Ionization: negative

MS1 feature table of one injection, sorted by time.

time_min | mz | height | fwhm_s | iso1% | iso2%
6.57 | 157.857 | 5.1e0 | 7 | - | -
6.57 | 123.902 | 5.1e0 | 4 | - | -
6.58 | 117.926 | 1.7e1 | 13 | - | -
6.59 | 118.988 | 1.3e1 | 5 | - | -
6.59 | 543.295 | 1.0e1 | 7 | - | -
6.60 | 118.929 | 6.1e0 | 3 | - | -
6.61 | 174.874 | 1.2e1 | 7 | - | -
6.61 | 561.332 | 1.1e1 | 3 | - | -
6.64 | 103.921 | 2.1e1 | 6 | - | -
6.64 | 114.931 | 1.2e1 | 3 | - | -
6.64 | 144.926 | 7.1e0 | 4 | - | -
6.64 | 307.854 | 6.1e0 | 3 | - | -
6.64 | 607.334 | 5.1e0 | 8 | - | -
6.64 | 128.927 | 5.1e0 | 5 | - | -
6.65 | 125.875 | 1.4e1 | 4 | - | -
6.66 | 178.972 | 1.0e1 | 4 | - | -
6.66 | 225.896 | 6.1e0 | 3 | - | -
6.67 | 135.897 | 7.1e0 | 7 | - | -
6.70 | 100.927 | 1.2e1 | 4 | - | -
6.70 | 160.839 | 6.1e0 | 3 | - | -
6.71 | 134.989 | 1.2e1 | 5 | - | -
6.71 | 134.985 | 1.1e1 | 6 | - | -
6.72 | 492.105 | 1.1e1 | 5 | - | -
6.72 | 503.317 | 4.8e0 | 6 | - | -
6.74 | 491.125 | 6.3e0 | 4 | - | -
6.75 | 506.107 | 3.7e1 | 4 | 32 | -
6.75 | 173.870 | 1.2e1 | 4 | - | -
6.75 | 174.878 | 8.9e0 | 5 | - | -
6.75 | 190.867 | 3.0e0 | 6 | - | -
6.76 | 162.893 | 7.2e0 | 7 | - | -
6.77 | 603.324 | 1.7e1 | 7 | - | -
6.77 | 190.922 | 9.1e0 | 4 | - | -
6.77 | 123.902 | 8.1e0 | 4 | - | -
6.77 | 118.993 | 1.1e1 | 9 | - | -
6.77 | 534.058 | 1.0e1 | 6 | - | -
6.77 | 147.887 | 3.0e0 | 4 | - | -
6.79 | 135.902 | 7.8e0 | 10 | - | -
6.80 | 206.972 | 2.3e1 | 9 | - | -
6.80 | 141.869 | 5.1e0 | 3 | - | -
6.80 | 515.253 | 3.0e0 | 4 | - | -
